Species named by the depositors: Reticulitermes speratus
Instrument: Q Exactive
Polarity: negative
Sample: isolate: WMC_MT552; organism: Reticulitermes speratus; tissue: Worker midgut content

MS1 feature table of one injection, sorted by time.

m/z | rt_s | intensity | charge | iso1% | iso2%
251.983 | 258 | 1.5e4 | - | - | -
315.850 | 258 | 1.4e4 | - | - | -
334.864 | 260 | 3.7e4 | - | - | -
476.847 | 260 | 3.3e4 | - | - | -
220.986 | 260 | 2.4e4 | - | - | -
321.872 | 260 | 2.1e4 | - | - | -
408.844 | 260 | 2.1e4 | - | - | -
447.864 | 260 | 1.9e4 | - | - | -
422.821 | 260 | 1.9e4 | - | - | -
620.763 | 260 | 1.8e4 | - | - | -
325.833 | 260 | 1.8e4 | - | - | -
373.848 | 260 | 1.7e4 | - | - | -
389.892 | 260 | 1.6e4 | - | - | -
341.032 | 260 | 1.5e4 | - | - | -
249.149 | 260 | 1.4e4 | - | - | -
388.841 | 262 | 2.3e4 | - | - | -
441.835 | 262 | 1.9e4 | - | - | -
295.915 | 262 | 1.9e4 | - | - | -
308.864 | 262 | 1.6e4 | - | - | -
542.820 | 264 | 2.1e4 | - | - | -
342.118 | 264 | 1.4e4 | - | - | -
237.000 | 266 | 2.7e4 | - | - | -
500.783 | 266 | 2.4e4 | - | - | -
392.869 | 266 | 2.4e4 | - | - | -
485.839 | 266 | 2.0e4 | - | - | -
476.831 | 266 | 1.9e4 | - | - | -
481.792 | 266 | 1.7e4 | - | - | -
410.812 | 266 | 1.6e4 | - | - | -
366.887 | 266 | 1.6e4 | - | - | -
350.867 | 266 | 1.6e4 | - | - | -
232.988 | 266 | 1.4e4 | - | - | -
334.880 | 268 | 1.9e4 | - | - | -
241.946 | 268 | 1.8e4 | - | - | -
225.960 | 268 | 1.7e4 | - | - | -
378.845 | 268 | 1.7e4 | - | - | -
473.839 | 269 | 2.3e4 | - | - | -
346.056 | 269 | 2.2e4 | - | - | -
229.937 | 269 | 1.6e4 | - | - | -
381.859 | 269 | 1.4e4 | - | - | -
488.784 | 271 | 1.4e4 | - | - | -
